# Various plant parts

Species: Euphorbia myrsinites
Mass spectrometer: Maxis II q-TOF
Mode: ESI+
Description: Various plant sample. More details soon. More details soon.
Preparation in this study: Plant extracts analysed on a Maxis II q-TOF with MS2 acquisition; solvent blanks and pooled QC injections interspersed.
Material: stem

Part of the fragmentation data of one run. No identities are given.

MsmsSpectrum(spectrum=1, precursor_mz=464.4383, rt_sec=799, ions=[
    (447.4043, 100),
    (195.1236, 31),
    (448.4033, 31),
    (133.0848, 16),
    (89.0578, 15),
    (449.4085, 5),
    (177.1152, 5),
    (196.1252, 4),
    (341.3402, 3)
])

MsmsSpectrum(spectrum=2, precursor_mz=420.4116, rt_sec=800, ions=[
    (403.3775, 100),
    (151.0969, 73),
    (89.0590, 31),
    (404.3778, 25),
    (133.0862, 20),
    (203.1792, 6),
    (217.1961, 6),
    (149.1315, 5),
    (341.3428, 5),
    (219.2113, 5),
    (405.3823, 4),
    (127.1484, 4),
    (85.1039, 4),
    (152.0999, 4)
])

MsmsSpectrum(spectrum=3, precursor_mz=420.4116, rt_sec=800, ions=[
    (403.3765, 100),
    (151.0969, 80),
    (89.0589, 33),
    (404.3804, 26),
    (133.0859, 20),
    (152.1020, 6),
    (341.3375, 5),
    (163.1497, 5),
    (203.1827, 5),
    (205.1964, 4),
    (219.2147, 4),
    (135.1158, 3)
])

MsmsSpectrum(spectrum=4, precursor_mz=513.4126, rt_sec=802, ions=[
    (381.2185, 100),
    (269.2213, 75),
    (511.3920, 69),
    (495.7837, 65),
    (183.1205, 63),
    (283.1716, 58),
    (201.0535, 57),
    (295.2396, 57),
    (136.1294, 54),
    (342.3012, 53),
    (83.0219, 51),
    (374.9498, 51),
    (341.3090, 49),
    (354.2986, 48)
])

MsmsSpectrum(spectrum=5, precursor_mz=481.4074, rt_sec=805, ions=[
    (222.1138, 100),
    (240.1241, 65),
    (334.2362, 19),
    (464.3723, 15),
    (352.2473, 15),
    (223.1167, 15),
    (194.1181, 9),
    (479.3402, 8),
    (241.1275, 7),
    (113.1323, 5),
    (335.2417, 4),
    (176.1081, 4),
    (465.3766, 4),
    (353.2490, 3)
])

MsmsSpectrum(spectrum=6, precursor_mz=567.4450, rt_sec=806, ions=[
    (266.1395, 100),
    (248.1286, 46),
    (378.2626, 19),
    (267.1430, 18),
    (249.1321, 9),
    (202.1244, 6),
    (379.2663, 5),
    (220.1343, 4)
])

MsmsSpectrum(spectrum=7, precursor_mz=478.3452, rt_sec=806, ions=[
    (222.1137, 100),
    (240.1243, 58),
    (334.2376, 21),
    (464.3711, 19),
    (352.2484, 17),
    (194.1185, 8),
    (113.1332, 4),
    (176.1067, 4),
    (212.1284, 3)
])

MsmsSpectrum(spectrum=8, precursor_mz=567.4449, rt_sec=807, ions=[
    (266.1397, 100),
    (248.1292, 58),
    (378.2634, 24),
    (267.1427, 17),
    (249.1321, 9),
    (202.1233, 7),
    (379.2658, 6),
    (220.1343, 6)
])

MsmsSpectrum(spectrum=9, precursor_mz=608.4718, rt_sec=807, ions=[
    (606.4330, 100),
    (353.1720, 74),
    (434.2824, 30),
    (293.1517, 25),
    (276.1569, 23),
    (354.1766, 18),
    (235.1429, 15),
    (322.1591, 13),
    (131.0874, 12),
    (265.1579, 12),
    (248.1378, 12),
    (251.1490, 11),
    (285.2760, 11),
    (336.1710, 11)
])

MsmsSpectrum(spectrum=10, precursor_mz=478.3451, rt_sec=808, ions=[
    (222.1135, 100),
    (240.1237, 63),
    (334.2377, 21),
    (464.3717, 17),
    (352.2477, 16),
    (194.1178, 7),
    (113.1314, 5),
    (176.1087, 4),
    (212.1292, 4)
])

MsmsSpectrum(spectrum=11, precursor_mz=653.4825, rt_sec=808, ions=[
    (292.1549, 100),
    (310.1646, 43),
    (352.1749, 35),
    (293.1573, 18),
    (274.1426, 11),
    (246.1498, 8),
    (464.2967, 8),
    (311.1684, 8),
    (353.1805, 7),
    (247.1370, 4),
    (422.2922, 4),
    (404.2814, 4),
    (228.1411, 4),
    (465.3020, 3)
])

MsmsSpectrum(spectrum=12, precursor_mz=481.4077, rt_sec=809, ions=[
    (222.1136, 100),
    (240.1240, 61),
    (334.2372, 20),
    (223.1168, 17),
    (464.3713, 17),
    (352.2468, 16),
    (194.1183, 9),
    (241.1276, 8),
    (465.3747, 5),
    (113.1319, 5),
    (335.2410, 4),
    (176.1076, 4),
    (353.2524, 4),
    (212.1299, 3)
])

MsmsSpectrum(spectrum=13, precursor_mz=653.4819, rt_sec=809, ions=[
    (292.1552, 100),
    (310.1647, 41),
    (352.1747, 34),
    (293.1572, 19),
    (464.2986, 11),
    (274.1449, 9),
    (353.1775, 8),
    (311.1681, 6),
    (422.2885, 5),
    (465.3032, 5),
    (246.1476, 5),
    (404.2780, 4)
])

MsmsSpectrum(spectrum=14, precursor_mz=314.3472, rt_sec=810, ions=[
    (296.1690, 100),
    (267.1737, 91),
    (295.1644, 87),
    (255.1407, 58),
    (226.1273, 55),
    (171.1140, 54),
    (182.1106, 52),
    (99.0454, 50),
    (83.0328, 49),
    (135.0785, 48),
    (212.1222, 48),
    (233.0822, 48),
    (109.1016, 47),
    (197.1303, 46)
])

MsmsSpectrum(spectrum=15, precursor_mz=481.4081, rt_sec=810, ions=[
    (222.1140, 100),
    (240.1248, 61),
    (334.2373, 17),
    (464.3724, 16),
    (223.1172, 16),
    (352.2475, 14),
    (194.1187, 9),
    (241.1270, 9),
    (465.3768, 6),
    (113.1320, 5),
    (176.1075, 4),
    (335.2403, 4),
    (353.2505, 4)
])

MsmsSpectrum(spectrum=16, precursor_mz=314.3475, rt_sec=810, ions=[
    (243.1338, 100),
    (290.7959, 83),
    (259.1289, 82),
    (253.1506, 76),
    (141.1288, 72),
    (71.0891, 69),
    (209.1306, 64),
    (294.8097, 62),
    (123.0821, 61),
    (127.0347, 61),
    (219.1572, 60),
    (107.0536, 58),
    (147.0825, 57),
    (225.1212, 56)
])

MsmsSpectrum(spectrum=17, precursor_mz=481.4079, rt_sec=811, ions=[
    (222.1141, 100),
    (240.1245, 58),
    (464.3712, 16),
    (334.2383, 16),
    (352.2484, 15),
    (223.1168, 15),
    (241.1277, 9),
    (194.1193, 9),
    (465.3740, 5),
    (113.1325, 5),
    (176.1083, 4),
    (335.2410, 4)
])

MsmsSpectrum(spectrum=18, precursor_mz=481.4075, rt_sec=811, ions=[
    (222.1146, 100),
    (240.1251, 58),
    (334.2389, 17),
    (223.1170, 16),
    (464.3729, 16),
    (352.2482, 15),
    (194.1193, 9),
    (241.1277, 9),
    (113.1325, 5),
    (465.3760, 5),
    (176.1079, 4),
    (212.1295, 4),
    (353.2505, 4),
    (335.2410, 4)
])

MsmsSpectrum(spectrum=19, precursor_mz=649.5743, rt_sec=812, ions=[
    (292.1551, 100),
    (423.3999, 77),
    (331.2001, 51),
    (295.1708, 47),
    (203.1823, 38),
    (102.0890, 25),
    (123.1153, 24),
    (352.1760, 20),
    (349.2136, 19),
    (313.1816, 19),
    (219.2176, 18),
    (310.1639, 18),
    (95.0867, 18),
    (205.1931, 17)
])

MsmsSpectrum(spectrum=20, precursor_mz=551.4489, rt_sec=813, ions=[
    (88.0751, 100),
    (252.1232, 42),
    (337.2491, 38),
    (234.1133, 32),
    (439.3136, 24),
    (225.1262, 22),
    (421.3026, 20),
    (355.2646, 16),
    (338.2542, 14),
    (467.3863, 12),
    (179.1171, 10),
    (364.2507, 7),
    (425.2689, 7),
    (369.2080, 6)
])

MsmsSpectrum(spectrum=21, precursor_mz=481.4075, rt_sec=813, ions=[
    (222.1144, 100),
    (240.1246, 57),
    (464.3727, 18),
    (334.2376, 18),
    (352.2484, 16),
    (223.1170, 16),
    (194.1189, 8),
    (241.1276, 8),
    (465.3785, 6),
    (113.1318, 5),
    (353.2516, 4),
    (335.2408, 4),
    (176.1075, 4)
])

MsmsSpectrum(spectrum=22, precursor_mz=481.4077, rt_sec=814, ions=[
    (222.1141, 100),
    (240.1245, 62),
    (464.3715, 16),
    (352.2485, 16),
    (334.2378, 16),
    (223.1171, 14),
    (241.1272, 8),
    (194.1188, 8),
    (113.1317, 5),
    (465.3742, 5),
    (176.1075, 4),
    (335.2404, 4),
    (212.1281, 4),
    (353.2512, 3)
])

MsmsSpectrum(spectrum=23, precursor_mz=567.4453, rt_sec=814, ions=[
    (266.1405, 100),
    (248.1293, 24),
    (267.1433, 18),
    (378.2630, 9),
    (202.1255, 5),
    (249.1340, 4),
    (220.1351, 3)
])

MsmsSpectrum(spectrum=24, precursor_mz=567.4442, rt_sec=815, ions=[
    (266.1403, 100),
    (248.1300, 23),
    (267.1429, 19),
    (378.2645, 8),
    (202.1243, 4),
    (249.1326, 4),
    (220.1344, 4)
])

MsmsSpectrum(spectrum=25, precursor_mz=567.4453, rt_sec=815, ions=[
    (266.1405, 100),
    (248.1298, 22),
    (267.1440, 17),
    (378.2622, 9),
    (249.1308, 4),
    (202.1240, 4),
    (220.1352, 3)
])

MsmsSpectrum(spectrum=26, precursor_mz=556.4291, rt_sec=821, ions=[
    (237.1148, 100),
    (255.1257, 57),
    (367.2504, 42),
    (238.1167, 13),
    (256.1288, 9),
    (368.2516, 6),
    (479.3747, 6)
])

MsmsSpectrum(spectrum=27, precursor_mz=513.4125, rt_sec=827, ions=[
    (513.4069, 100),
    (269.2267, 27),
    (511.3895, 23),
    (265.1650, 16),
    (147.1165, 12),
    (387.2913, 12),
    (160.1254, 11),
    (149.1027, 10),
    (175.1187, 10),
    (159.9846, 10),
    (495.3734, 10),
    (470.8588, 9),
    (90.0631, 9),
    (131.0840, 9)
])

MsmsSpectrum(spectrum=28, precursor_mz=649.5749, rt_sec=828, ions=[
    (295.1692, 100),
    (296.1740, 42),
    (267.1750, 32),
    (423.3959, 26),
    (313.1799, 25),
    (151.1121, 25),
    (149.0975, 21),
    (107.0489, 15),
    (268.1823, 13),
    (647.4137, 12),
    (277.1630, 11),
    (107.0855, 9),
    (109.1027, 9),
    (149.1301, 8)
])

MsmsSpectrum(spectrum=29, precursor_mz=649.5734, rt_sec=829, ions=[
    (295.1698, 100),
    (296.1734, 40),
    (277.1603, 26),
    (423.4001, 25),
    (149.0979, 22),
    (151.1124, 20),
    (107.0501, 19),
    (313.1809, 18),
    (267.1732, 17),
    (647.4152, 16),
    (225.1277, 13),
    (253.1271, 12),
    (314.1804, 11),
    (149.1339, 10)
])

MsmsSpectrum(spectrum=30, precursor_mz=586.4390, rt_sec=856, ions=[
    (253.0721, 100),
    (309.1346, 66),
    (383.2064, 40),
    (213.0763, 37),
    (439.2686, 34),
    (181.0508, 24),
    (285.1328, 23),
    (211.0621, 22),
    (397.2586, 21),
    (229.0732, 20),
    (209.0811, 16),
    (310.1392, 13),
    (269.1394, 13),
    (254.0762, 12)
])

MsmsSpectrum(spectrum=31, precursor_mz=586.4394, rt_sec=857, ions=[
    (253.0718, 100),
    (309.1340, 74),
    (285.1346, 43),
    (383.2081, 40),
    (213.0777, 34),
    (439.2707, 26),
    (211.0632, 22),
    (181.0511, 21),
    (397.2596, 17),
    (209.0829, 15),
    (229.0719, 13),
    (310.1384, 13),
    (254.0751, 12),
    (384.2119, 9)
])

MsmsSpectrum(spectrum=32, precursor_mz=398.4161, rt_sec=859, ions=[
    (340.3561, 100),
    (341.3596, 14),
    (379.2549, 10),
    (379.3536, 7),
    (338.3378, 5),
    (339.3485, 5),
    (380.3569, 5),
    (379.3084, 4),
    (88.0447, 3),
    (141.0891, 3)
])

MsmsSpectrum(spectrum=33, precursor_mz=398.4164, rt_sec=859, ions=[
    (340.3582, 100),
    (341.3607, 16),
    (95.0845, 11),
    (379.3515, 8),
    (380.3572, 8),
    (338.3400, 7),
    (380.3513, 6),
    (133.1033, 4),
    (105.0700, 3),
    (170.1848, 3),
    (221.2344, 3),
    (379.2449, 3)
])

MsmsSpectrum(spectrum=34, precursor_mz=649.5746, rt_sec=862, ions=[
    (295.1710, 100),
    (423.3986, 61),
    (313.1820, 42),
    (151.1126, 37),
    (267.1759, 25),
    (296.1748, 24),
    (277.1627, 19),
    (163.1499, 18),
    (239.1520, 13),
    (295.2141, 13),
    (203.1810, 13),
    (424.3983, 13),
    (225.1314, 12),
    (157.0658, 11)
])

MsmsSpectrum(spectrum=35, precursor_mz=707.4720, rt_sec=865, ions=[
    (707.4615, 100),
    (607.4227, 14),
    (177.1734, 10),
    (448.1284, 9),
    (295.1740, 9),
    (432.0750, 9),
    (225.0713, 8),
    (71.0477, 7),
    (409.3980, 7),
    (373.0996, 6),
    (446.1315, 6),
    (114.1003, 6),
    (123.1206, 6),
    (203.1804, 6)
])

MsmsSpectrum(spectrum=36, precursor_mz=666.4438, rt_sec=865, ions=[
    (295.1725, 100),
    (313.1825, 94),
    (151.1136, 58),
    (267.1752, 34),
    (296.1761, 23),
    (277.1608, 22),
    (314.1868, 18),
    (225.1306, 9),
    (253.1257, 9),
    (133.1027, 7),
    (463.2856, 7),
    (152.1176, 6),
    (95.0482, 5),
    (211.1131, 5)
])

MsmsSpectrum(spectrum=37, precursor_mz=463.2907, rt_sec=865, ions=[
    (151.1132, 100),
    (95.0497, 16),
    (133.1018, 15),
    (152.1159, 10),
    (295.1719, 8),
    (463.2848, 5),
    (267.1774, 5),
    (313.1833, 5),
    (81.0311, 4),
    (93.0705, 3)
])

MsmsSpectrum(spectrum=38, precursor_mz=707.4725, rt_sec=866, ions=[
    (707.4640, 100),
    (410.3773, 10),
    (373.1017, 10),
    (409.3802, 7),
    (295.1735, 6),
    (372.1039, 6),
    (607.4156, 6),
    (357.0799, 4),
    (356.0705, 4),
    (433.0915, 4),
    (374.0883, 4),
    (430.0967, 3),
    (114.0892, 3),
    (235.0939, 3)
])

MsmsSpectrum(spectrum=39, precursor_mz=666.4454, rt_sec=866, ions=[
    (295.1714, 100),
    (313.1810, 92),
    (151.1134, 53),
    (267.1753, 28),
    (296.1740, 20),
    (277.1606, 16),
    (314.1841, 16),
    (253.1223, 7),
    (225.1291, 7),
    (95.0495, 7),
    (152.1165, 6),
    (463.2838, 6),
    (211.1146, 6),
    (133.1016, 6)
])

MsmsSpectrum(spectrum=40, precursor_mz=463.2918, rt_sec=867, ions=[
    (151.1133, 100),
    (95.0495, 14),
    (133.1031, 14),
    (152.1162, 13),
    (295.1680, 13),
    (93.0681, 6),
    (463.2898, 5),
    (81.0697, 4),
    (123.1165, 4),
    (109.0657, 4),
    (267.1796, 3)
])

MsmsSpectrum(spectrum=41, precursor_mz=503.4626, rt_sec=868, ions=[
    (489.4168, 100),
    (441.3018, 54),
    (425.3792, 34),
    (225.1167, 25),
    (442.3009, 23),
    (88.0757, 22),
    (191.1811, 20),
    (183.0999, 15),
    (355.2473, 14),
    (299.2076, 13),
    (171.1510, 12),
    (213.1055, 12),
    (470.4093, 12),
    (293.1438, 11)
])

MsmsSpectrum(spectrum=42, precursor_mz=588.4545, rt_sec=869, ions=[
    (213.0778, 100),
    (211.0614, 43),
    (287.1502, 25),
    (269.1372, 24),
    (399.2761, 22),
    (193.0515, 17),
    (267.1258, 12),
    (214.0815, 12),
    (195.0655, 8),
    (400.2787, 6),
    (212.0632, 6),
    (167.0721, 6),
    (397.2570, 6),
    (149.0606, 6)
])

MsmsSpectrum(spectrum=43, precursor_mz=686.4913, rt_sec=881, ions=[
    (251.0926, 100),
    (325.1652, 73),
    (269.1031, 47),
    (497.3115, 22),
    (437.2875, 21),
    (381.2296, 21),
    (252.0953, 15),
    (367.1776, 14),
    (311.1142, 10),
    (205.0865, 10),
    (326.1681, 9),
    (308.1473, 9),
    (270.1071, 8),
    (385.1825, 7)
])

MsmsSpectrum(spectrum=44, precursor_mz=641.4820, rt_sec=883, ions=[
    (307.1220, 100),
    (381.1895, 21),
    (409.3851, 20),
    (203.1863, 17),
    (217.1997, 17),
    (426.3759, 15),
    (398.1398, 14),
    (308.1178, 13),
    (508.3229, 13),
    (511.3296, 13),
    (266.7520, 12),
    (153.1151, 12),
    (243.0999, 12),
    (95.0855, 12)
])

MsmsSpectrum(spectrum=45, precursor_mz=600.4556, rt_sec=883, ions=[
    (225.0776, 100),
    (281.1394, 48),
    (411.2733, 27),
    (226.0811, 13),
    (282.1419, 8),
    (197.0830, 8),
    (299.1519, 6),
    (179.0711, 6),
    (412.2755, 6),
    (207.0672, 4),
    (151.0759, 4)
])

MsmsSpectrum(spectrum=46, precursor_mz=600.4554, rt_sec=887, ions=[
    (225.0777, 100),
    (411.2745, 19),
    (281.1399, 17),
    (226.0808, 13),
    (467.3358, 8),
    (197.0830, 7),
    (179.0720, 5),
    (337.2011, 5),
    (412.2771, 5),
    (207.0663, 4)
])

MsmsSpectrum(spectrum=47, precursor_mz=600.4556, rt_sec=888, ions=[
    (225.0777, 100),
    (411.2752, 15),
    (226.0812, 12),
    (281.1394, 11),
    (467.3372, 8),
    (197.0827, 7),
    (337.2004, 5),
    (179.0712, 5),
    (412.2766, 4),
    (207.0664, 3),
    (151.0759, 3)
])

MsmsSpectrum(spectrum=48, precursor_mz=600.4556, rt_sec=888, ions=[
    (225.0778, 100),
    (411.2742, 17),
    (226.0812, 15),
    (281.1400, 12),
    (467.3367, 10),
    (197.0824, 8),
    (337.2003, 5),
    (179.0717, 5),
    (412.2780, 4),
    (207.0665, 3),
    (299.1487, 3)
])

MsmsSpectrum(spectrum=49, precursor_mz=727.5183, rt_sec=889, ions=[
    (297.0999, 100),
    (279.0893, 79),
    (727.5089, 68),
    (409.2274, 33),
    (298.0976, 17),
    (351.1414, 13),
    (410.2334, 12),
    (352.1565, 9),
    (521.3556, 8),
    (296.1124, 7),
    (469.2412, 7),
    (645.7200, 6),
    (138.0578, 6),
    (339.0977, 6)
])

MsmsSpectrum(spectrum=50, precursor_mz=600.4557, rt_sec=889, ions=[
    (225.0780, 100),
    (411.2762, 13),
    (226.0805, 12),
    (281.1402, 10),
    (197.0825, 8),
    (467.3365, 7),
    (179.0713, 6),
    (337.2013, 5),
    (207.0669, 5),
    (151.0767, 4),
    (299.1519, 3),
    (412.2769, 3)
])

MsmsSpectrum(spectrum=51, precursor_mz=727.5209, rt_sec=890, ions=[
    (727.5150, 100),
    (297.1008, 95),
    (279.0872, 61),
    (409.2258, 17),
    (469.2371, 10),
    (351.1382, 9),
    (538.3551, 8),
    (298.1015, 8),
    (333.1398, 8),
    (343.3200, 7),
    (269.0954, 5),
    (435.1950, 5),
    (207.1010, 5),
    (645.7631, 5)
])

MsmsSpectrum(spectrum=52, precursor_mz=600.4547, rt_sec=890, ions=[
    (225.0782, 100),
    (411.2750, 15),
    (281.1403, 13),
    (226.0813, 13),
    (467.3390, 7),
    (197.0828, 7),
    (207.0667, 6),
    (299.1504, 5),
    (179.0730, 5),
    (337.2021, 4),
    (412.2780, 4),
    (151.0767, 3)
])

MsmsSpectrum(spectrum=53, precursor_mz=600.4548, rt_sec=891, ions=[
    (225.0781, 100),
    (411.2748, 21),
    (281.1401, 21),
    (226.0810, 14),
    (299.1506, 12),
    (207.0673, 8),
    (467.3376, 8),
    (412.2785, 6),
    (197.0821, 5),
    (179.0720, 5),
    (337.2027, 3)
])

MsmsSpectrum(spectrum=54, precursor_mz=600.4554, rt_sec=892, ions=[
    (225.0782, 100),
    (281.1408, 31),
    (411.2752, 30),
    (299.1501, 27),
    (207.0673, 13),
    (226.0816, 12),
    (412.2776, 9),
    (179.0723, 7),
    (161.0622, 5),
    (282.1436, 5),
    (243.0886, 5),
    (300.1531, 4),
    (523.3975, 4),
    (467.3359, 3)
])

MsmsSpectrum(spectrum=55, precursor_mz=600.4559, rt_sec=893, ions=[
    (225.0782, 100),
    (281.1404, 36),
    (299.1507, 30),
    (411.2752, 29),
    (207.0678, 16),
    (226.0822, 14),
    (412.2802, 8),
    (179.0728, 6),
    (282.1429, 6),
    (161.0612, 6),
    (300.1538, 6),
    (243.0887, 6),
    (189.0578, 3)
])

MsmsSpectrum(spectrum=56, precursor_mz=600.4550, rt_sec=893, ions=[
    (225.0784, 100),
    (281.1407, 39),
    (299.1514, 32),
    (411.2750, 28),
    (207.0673, 16),
    (226.0811, 13),
    (412.2777, 8),
    (179.0723, 7),
    (161.0617, 7),
    (282.1442, 7),
    (243.0889, 5),
    (300.1535, 5),
    (189.0567, 4)
])

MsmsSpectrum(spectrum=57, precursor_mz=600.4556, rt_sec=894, ions=[
    (225.0782, 100),
    (281.1404, 38),
    (411.2755, 37),
    (299.1505, 37),
    (207.0675, 16),
    (226.0813, 12),
    (412.2765, 10),
    (179.0724, 7),
    (282.1436, 6),
    (161.0629, 6),
    (300.1544, 6),
    (243.0881, 5),
    (523.4001, 4),
    (189.0563, 3)
])

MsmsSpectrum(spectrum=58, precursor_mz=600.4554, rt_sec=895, ions=[
    (225.0780, 100),
    (299.1506, 38),
    (281.1406, 36),
    (411.2745, 33),
    (207.0672, 15),
    (226.0806, 12),
    (412.2775, 7),
    (161.0606, 6),
    (243.0883, 6),
    (282.1421, 6),
    (300.1532, 5),
    (179.0715, 5),
    (523.3981, 4)
])

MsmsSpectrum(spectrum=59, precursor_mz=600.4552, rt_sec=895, ions=[
    (225.0784, 100),
    (299.1508, 35),
    (281.1399, 29),
    (411.2752, 26),
    (207.0671, 15),
    (226.0811, 12),
    (412.2789, 7),
    (300.1543, 6),
    (161.0617, 6),
    (179.0721, 6),
    (282.1432, 5),
    (243.0873, 4),
    (189.0561, 3),
    (523.4040, 3)
])

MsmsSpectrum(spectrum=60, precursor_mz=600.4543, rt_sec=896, ions=[
    (225.0782, 100),
    (299.1504, 40),
    (281.1408, 23),
    (411.2747, 23),
    (207.0678, 14),
    (226.0819, 13),
    (179.0720, 7),
    (300.1538, 6),
    (412.2789, 6),
    (161.0616, 6),
    (282.1419, 4),
    (523.4000, 4),
    (263.1288, 3),
    (243.0881, 3)
])
